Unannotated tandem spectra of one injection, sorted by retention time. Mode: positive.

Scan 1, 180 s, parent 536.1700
abundant (> 30 %): 299.0613. less abundant (5–30 %): 90.9768 91.0575 149.0449 167.0553 281.0515 300.0616 344.9778 359.0285. low abundance (≤ 5 %): 302.8426.

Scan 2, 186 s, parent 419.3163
abundant (> 30 %): 85.1013 90.9767 149.0236. less abundant (5–30 %): 84.9594 150.0265 220.9354 232.9278 248.9005 266.9123 351.3745.

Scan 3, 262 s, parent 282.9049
abundant (> 30 %): 197.0122 220.0289. less abundant (5–30 %): 84.9600 89.0597 133.0861 164.9198 179.0015 215.0228. low abundance (≤ 5 %): 175.2280.

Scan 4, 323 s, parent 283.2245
abundant (> 30 %): 242.2846. less abundant (5–30 %): 85.1015 243.2878 283.2246. low abundance (≤ 5 %): 83.0858.

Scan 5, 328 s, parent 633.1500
abundant (> 30 %): 633.1509. less abundant (5–30 %): 90.9768 110.9386 126.8903 127.8991 158.9644 226.9519 261.7364 357.0693 496.8909.

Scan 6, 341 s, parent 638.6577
abundant (> 30 %): 309.3258 310.3089 327.3369. less abundant (5–30 %): 311.3136 328.3389 593.5981 594.6026.

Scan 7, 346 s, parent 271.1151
abundant (> 30 %): 184.8891 230.1405 271.1149. less abundant (5–30 %): 124.0870 133.9823 135.0029 148.0867 162.9978 225.1109 231.1239.

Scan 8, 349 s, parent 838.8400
abundant (> 30 %): 158.9643 226.9520. less abundant (5–30 %): 90.9768 294.9381 362.9271 430.9136.

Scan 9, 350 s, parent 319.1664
abundant (> 30 %): 319.1667. less abundant (5–30 %): 184.8891. low abundance (≤ 5 %): 90.9768 107.0604 182.8947 213.1134 237.1136 252.8765 278.1401.

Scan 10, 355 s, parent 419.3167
abundant (> 30 %): 80.9482 85.1014 149.0235. less abundant (5–30 %): 82.9452 90.9767 107.9668 184.8892 226.9519 327.7558. low abundance (≤ 5 %): 397.3356.

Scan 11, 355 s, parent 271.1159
abundant (> 30 %): 230.1402 231.1243 271.1156. less abundant (5–30 %): 80.9480 82.9449 124.0875 148.0866 149.0708 189.1129 195.1379.

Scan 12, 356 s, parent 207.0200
abundant (> 30 %): 115.9641 165.1136. less abundant (5–30 %): 84.9599 124.0869 133.9746 143.9969 148.0870 165.9909 166.0976 184.0014.

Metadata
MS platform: Q Exactive
Run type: blank
Study: ONR RatStudy
Accession: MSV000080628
